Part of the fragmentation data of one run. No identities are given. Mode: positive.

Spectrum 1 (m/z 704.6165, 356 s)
strong (>30%): 184.0729 185.0753
medium (5-30%): 686.5698 124.9998
weak (<5%): 702.3135

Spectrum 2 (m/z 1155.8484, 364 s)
strong (>30%): 1155.8337 725.5582 804.5535
medium (5-30%): 726.5613 751.5758 805.5570 666.4825 778.5402 745.4775 752.5800
weak (<5%): 802.5349 803.5457 621.4843 727.5636 692.4952

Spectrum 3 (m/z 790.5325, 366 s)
strong (>30%): 790.5417
medium (5-30%): 184.0728 607.4709 731.4641 649.5220
weak (<5%): 369.3528 782.5717 404.3886 124.9991 502.3312 146.9796 585.5002 731.5353 752.5808 599.5109

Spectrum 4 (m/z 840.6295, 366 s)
strong (>30%): 782.5723 840.6247
medium (5-30%): 184.0726 822.6381 781.4750
weak (<5%): 657.4843

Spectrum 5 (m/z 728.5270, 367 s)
strong (>30%): 728.5225
medium (5-30%): 669.4467 545.4537 669.4984 523.4726
weak (<5%): 184.0732 146.9811 545.5098 668.4996 544.5054

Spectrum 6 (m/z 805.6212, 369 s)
strong (>30%): 746.4831 622.4893 184.0729
medium (5-30%): 600.5084 621.4865 146.9809 745.4796

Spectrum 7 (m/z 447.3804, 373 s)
strong (>30%): 447.3844 429.3739 165.0906
medium (5-30%): 135.0795 163.0750
weak (<5%): 181.0854 411.3628 139.0741 137.0961 205.1204 401.3761

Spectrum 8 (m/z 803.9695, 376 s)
strong (>30%): 745.4792 621.4861
medium (5-30%): 184.0731 599.5049 146.9816
weak (<5%): 801.9656

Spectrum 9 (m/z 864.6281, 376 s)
strong (>30%): 806.5734 846.6383
medium (5-30%): 184.0729 621.4832
weak (<5%): 804.5521

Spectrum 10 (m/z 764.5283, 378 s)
strong (>30%): 623.5052 764.5307
medium (5-30%): 579.5361 184.0733

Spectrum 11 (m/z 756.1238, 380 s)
strong (>30%): 184.0733

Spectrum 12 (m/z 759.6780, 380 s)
strong (>30%): 184.0730
medium (5-30%): 185.0751 757.1310 125.0003 184.9569

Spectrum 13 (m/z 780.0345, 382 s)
strong (>30%): 721.4792 597.4868
medium (5-30%): 575.5031 146.9815 184.0730

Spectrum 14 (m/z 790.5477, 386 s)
strong (>30%): 649.5200 184.0729
medium (5-30%): 605.5511

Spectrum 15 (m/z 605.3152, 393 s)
strong (>30%): 605.3163 575.3046
medium (5-30%): 117.0094
weak (<5%): 347.1776

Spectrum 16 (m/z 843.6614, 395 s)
strong (>30%): 843.6609
medium (5-30%): 785.5895 772.5882 184.0732 86.0963
weak (<5%): 784.5902 198.0895 647.5059 784.5023 660.5085 825.6498 771.4958 806.5751 840.9601

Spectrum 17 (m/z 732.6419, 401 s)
strong (>30%): 184.0728
medium (5-30%): 185.0758
weak (<5%): 714.5995

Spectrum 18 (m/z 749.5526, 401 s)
strong (>30%): 386.2764 385.2739 364.2602
medium (5-30%): 365.2636 608.5115 184.0734 731.5197
weak (<5%): 509.2815 185.0752

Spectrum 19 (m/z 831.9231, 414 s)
strong (>30%): 773.5108 649.5170
medium (5-30%): 184.0726 627.5345 772.5634
weak (<5%): 146.9805 648.5701

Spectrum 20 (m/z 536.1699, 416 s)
strong (>30%): 536.1660 281.0512 503.1068 519.1427
medium (5-30%): 415.0360 326.9665 341.0175 299.0619 147.0644 221.0822 149.0449
weak (<5%): 265.0182

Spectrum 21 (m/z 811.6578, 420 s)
strong (>30%): 184.0732 185.0757
medium (5-30%): 808.9930 125.0001

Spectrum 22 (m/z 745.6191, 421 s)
strong (>30%): 604.5386 745.6143 184.0730
medium (5-30%): 603.5347

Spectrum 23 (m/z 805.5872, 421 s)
strong (>30%): 805.5768
medium (5-30%): 502.3299 506.3604 603.5364
weak (<5%): 663.4404 184.0729 663.9413 665.4557 507.3617 503.3358 765.4735 664.2650 504.3455 604.5363 504.3107 521.3058 761.4379 746.5484 668.2983 502.2673 746.5190 776.0352

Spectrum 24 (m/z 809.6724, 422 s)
strong (>30%): 184.0736
medium (5-30%): 750.5158 626.5226 604.5417
weak (<5%): 625.5190

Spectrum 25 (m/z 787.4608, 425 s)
strong (>30%): 184.0731 185.0754
medium (5-30%): 785.0708 125.0000

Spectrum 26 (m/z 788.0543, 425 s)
strong (>30%): 184.0733 185.0762
medium (5-30%): 186.0778
weak (<5%): 124.9999

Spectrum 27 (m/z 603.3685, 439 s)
strong (>30%): 585.5770 263.2504 264.2728
medium (5-30%): 121.0977 161.1298 81.0737 265.2781 133.1048 207.2117 175.1473 279.1208 262.2537 245.2265 279.1090 265.2459

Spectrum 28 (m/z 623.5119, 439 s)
strong (>30%): 606.3203 623.5051
medium (5-30%): 550.2565 494.1939 336.1823
weak (<5%): 438.1295 567.2653 335.1794

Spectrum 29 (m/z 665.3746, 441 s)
strong (>30%): 605.3161 567.2662 549.2531
medium (5-30%): 623.3273 665.3779 215.1423 493.1905 511.2014 335.1747 279.1147 271.2052 361.0963 159.0797 305.0330 259.0725 315.1364 297.1230 177.0883 485.2810
weak (<5%): 215.0813

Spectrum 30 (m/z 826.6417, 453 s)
strong (>30%): 826.6332
medium (5-30%): 184.0729 767.5007
weak (<5%): 185.0759 162.9550

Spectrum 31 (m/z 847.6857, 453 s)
strong (>30%): 789.6206 184.0728
medium (5-30%): 788.6007 776.6165 86.0974 664.6000 185.0766 810.5982
weak (<5%): 198.0884

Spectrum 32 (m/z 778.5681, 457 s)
strong (>30%): 778.5737
medium (5-30%): 387.2894 184.0733 392.2932 637.5515
weak (<5%): 359.2597 719.5881 735.5345 420.3268 250.2527 743.6228 185.0746 510.3036 361.2794

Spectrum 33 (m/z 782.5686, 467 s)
strong (>30%): 782.5735
medium (5-30%): 184.0725 641.5871 723.4960
weak (<5%): 599.5013 723.5504 602.5916 577.5197 146.9818 620.6057 264.2684 599.5639 604.6014

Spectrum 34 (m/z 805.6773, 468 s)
strong (>30%): 805.6775
medium (5-30%): 746.6050 386.2773 385.2738 184.0732 420.3240 622.6147 421.3285
weak (<5%): 622.4906 746.4817 664.5743 803.0051 185.0763 621.4864 592.5997 800.6646 622.5515 762.5381 777.6058 506.3471 776.6050 508.3006

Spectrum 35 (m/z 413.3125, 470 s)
strong (>30%): 413.3111
medium (5-30%): 404.3043 162.9444 301.1423 180.9571 264.2685 118.9191 222.0181 404.8108 321.2059
weak (<5%): 319.1939 149.0274 136.9295 184.0714 240.0306 294.1957 57.0739

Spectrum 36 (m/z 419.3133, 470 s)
strong (>30%): 419.3097
medium (5-30%): 149.0223 410.3019 262.2525 162.9457 71.0886 410.3234 222.0173 57.0732 410.8060
weak (<5%): 180.9554 136.9310

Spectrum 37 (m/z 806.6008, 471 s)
strong (>30%): 184.0731 665.5859 604.6042 361.2737 747.4937 777.1048
medium (5-30%): 446.3382 586.5909 777.6142 623.4983 387.2864 747.6044 587.6041 504.8474 766.5419 420.3238 605.6110 804.0254 623.6087 601.5176 364.3651 767.5475

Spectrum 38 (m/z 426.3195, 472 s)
strong (>30%): 426.3197
medium (5-30%): 264.2679 417.3135 162.9454
weak (<5%): 417.8168 222.0205 265.2706 180.9558 118.9211 184.0732 240.0298 86.0961 404.3177 294.1956 374.3767 136.9321 285.1891

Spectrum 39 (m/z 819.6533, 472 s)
strong (>30%): 819.6553
medium (5-30%): 760.6199 626.5859 790.1166 184.0726 750.5779 636.6263 790.6147
weak (<5%): 630.6184 604.6021 612.6061 586.5967 809.6492 587.6005 766.5419 631.6198 636.5474 760.5283 517.8498 613.6161 504.8424 817.0162

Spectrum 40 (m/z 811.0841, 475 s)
strong (>30%): 752.5839 184.0726 751.5806 627.5873 628.5917 793.6745
medium (5-30%): 631.6215 792.6701 264.2684 626.5854 630.6172 752.5334
weak (<5%): 628.5363 750.5752 809.0310 613.6135

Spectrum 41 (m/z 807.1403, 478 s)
strong (>30%): 807.1473
medium (5-30%): 748.5628 184.0729 624.5702 777.6118
weak (<5%): 605.6077 604.6067 778.1100 586.5948 587.5983 767.5533 624.5009 362.2776 387.2923 185.0770 361.2732 748.5132 505.3471 421.3252 447.3479 364.3570 741.5272

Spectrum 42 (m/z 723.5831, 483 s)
strong (>30%): 723.5826
medium (5-30%): 426.3227 339.2878 663.4543 417.3155 603.5389
weak (<5%): 426.8233 556.3400 551.3338 705.6179 413.3156 578.5250 355.1891 664.4625 495.2669 663.5029 162.9472 607.3961 262.2544 577.5273 721.2524 404.3050

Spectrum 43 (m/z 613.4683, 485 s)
strong (>30%): 578.5225
medium (5-30%): 613.4678 313.2716 314.2763 340.2942 339.2888

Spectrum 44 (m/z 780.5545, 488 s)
strong (>30%): 780.5529 264.2681
medium (5-30%): 600.6071 721.4758 597.4852 618.6172 602.6255
weak (<5%): 282.2797 252.2676 588.6094 184.0723 250.2520 575.5017 146.9806

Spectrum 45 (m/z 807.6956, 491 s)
strong (>30%): 807.6942
medium (5-30%): 748.6189 624.6243
weak (<5%): 748.5637 184.0723 624.5692 748.4981 594.6130 805.0781 624.5006

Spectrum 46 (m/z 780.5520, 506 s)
strong (>30%): 780.5567
medium (5-30%): 721.4797 597.4838
weak (<5%): 575.5046 720.5752 184.0739 146.9813 656.6177 763.6445 721.5858 727.5635 563.4726 778.0327 465.2356

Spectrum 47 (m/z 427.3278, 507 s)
strong (>30%): 427.3285
medium (5-30%): 418.3236 162.9457 264.2677 418.8279
weak (<5%): 240.0297 376.3983 222.0207 185.1161 184.0730 180.9545 409.3180 118.9192 166.0648 297.2454 136.9301 295.2031 265.2708 258.0468 86.0949 308.2096 262.9819

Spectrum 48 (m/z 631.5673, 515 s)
strong (>30%): 262.2528 263.2563
medium (5-30%): 613.6129 631.5627 264.2688 280.2633 265.2712 281.2672 250.2520 601.6086 251.2561
weak (<5%): 293.2127

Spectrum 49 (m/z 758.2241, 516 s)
strong (>30%): 758.2240 184.0728
medium (5-30%): 281.0507 503.1079 429.0891 341.0180 355.0699 415.0374
weak (<5%): 221.0841 299.0618 147.0653

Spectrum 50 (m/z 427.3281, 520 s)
strong (>30%): 427.3274 418.3211
medium (5-30%): 185.1162 162.9455 264.2663 418.8266
weak (<5%): 165.0959 315.2515 344.9814 337.8597 139.1106 240.0311 222.0228 136.9290 121.1046 263.9859 57.0784 149.0235

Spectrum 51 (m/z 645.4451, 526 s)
strong (>30%): 645.4423
medium (5-30%): 627.6295 262.2521
weak (<5%): 263.2563 369.3481 264.2696 439.2758 265.2726 401.2218 277.2140 250.2549 589.3866 161.1244 533.3151 291.2864 280.2653 345.1628 279.2885 383.2152 281.2675 525.8964 393.3242

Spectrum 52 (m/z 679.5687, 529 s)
strong (>30%): 679.5755 369.3520
medium (5-30%): 293.2118 661.5610 385.3434 311.2220 619.5696 565.4424 161.1308 175.1489
weak (<5%): 59.0640 135.1185 663.4540 511.2375 257.2242 193.1893 81.0702 662.4492

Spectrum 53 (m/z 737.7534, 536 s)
strong (>30%): 737.7502 88.1124
medium (5-30%): 632.6351 709.5541 650.6458 264.2676
weak (<5%): 341.2077 614.6171 702.5712

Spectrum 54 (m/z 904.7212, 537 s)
strong (>30%): 631.4944 605.4782 577.5192 184.0728
medium (5-30%): 293.2113 887.7355 869.7238 613.4825 901.7397

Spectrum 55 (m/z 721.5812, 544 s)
strong (>30%): 721.5789
medium (5-30%): 397.2748
weak (<5%): 580.5428 451.2201 59.0623 369.3537 352.2530 719.2720 184.0713

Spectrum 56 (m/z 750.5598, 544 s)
strong (>30%): 750.5566 709.3797
medium (5-30%): 88.1123
weak (<5%): 432.3549 710.3823 642.5758 721.5821 369.3510 733.6870 567.4065 481.2983 733.6239 492.3668

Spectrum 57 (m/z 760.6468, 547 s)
strong (>30%): 184.0728 760.6434
medium (5-30%): 601.5162 463.3767 465.3954 573.4888 439.3780 461.3613
weak (<5%): 743.6213 185.0763 599.5035

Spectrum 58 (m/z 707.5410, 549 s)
strong (>30%): 707.5399 370.3549 369.3513
medium (5-30%): 672.5801 339.1930 260.2433
weak (<5%): 161.1322 671.5822 147.1165 368.3401 303.2337 257.2252 367.3343

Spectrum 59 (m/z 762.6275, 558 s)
strong (>30%): 465.3940 680.6213 463.3785 601.5192 491.4089 573.4875 545.4567
medium (5-30%): 184.0728 519.4411 745.6346 517.4251 467.4096 489.3938 575.5031 547.4721
weak (<5%): 263.2365 702.6025

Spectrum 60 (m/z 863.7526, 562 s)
strong (>30%): 863.7516
medium (5-30%): 846.7296 590.4877
weak (<5%): 589.4846 564.4706 552.5075 576.5076 566.4881 563.4682 578.5236 525.4689 551.5054 261.2210 575.5034 543.4764 550.4901 565.4880 828.7129 577.5179 618.5173 860.9666 592.5074

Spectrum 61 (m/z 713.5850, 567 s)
strong (>30%): 713.5873 496.4447 440.3818 468.4136
medium (5-30%): 495.4413 439.3781 467.4099 524.4760 345.2395
weak (<5%): 523.4719 552.5072

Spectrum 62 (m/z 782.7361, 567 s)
strong (>30%): 782.7396 184.0729
medium (5-30%): 264.2683 502.4984 723.4929 599.4999 551.5043
weak (<5%): 88.1126 523.4722 577.5194 780.0377

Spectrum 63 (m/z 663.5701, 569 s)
strong (>30%): 663.5647 369.3516
medium (5-30%): 295.2260 607.3932 551.3286 495.2660 277.2163 439.2060
weak (<5%): 327.0761 293.2102 526.8972 603.6026 294.2124 135.1152 383.1395 147.1174

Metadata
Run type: pooled QC
Project: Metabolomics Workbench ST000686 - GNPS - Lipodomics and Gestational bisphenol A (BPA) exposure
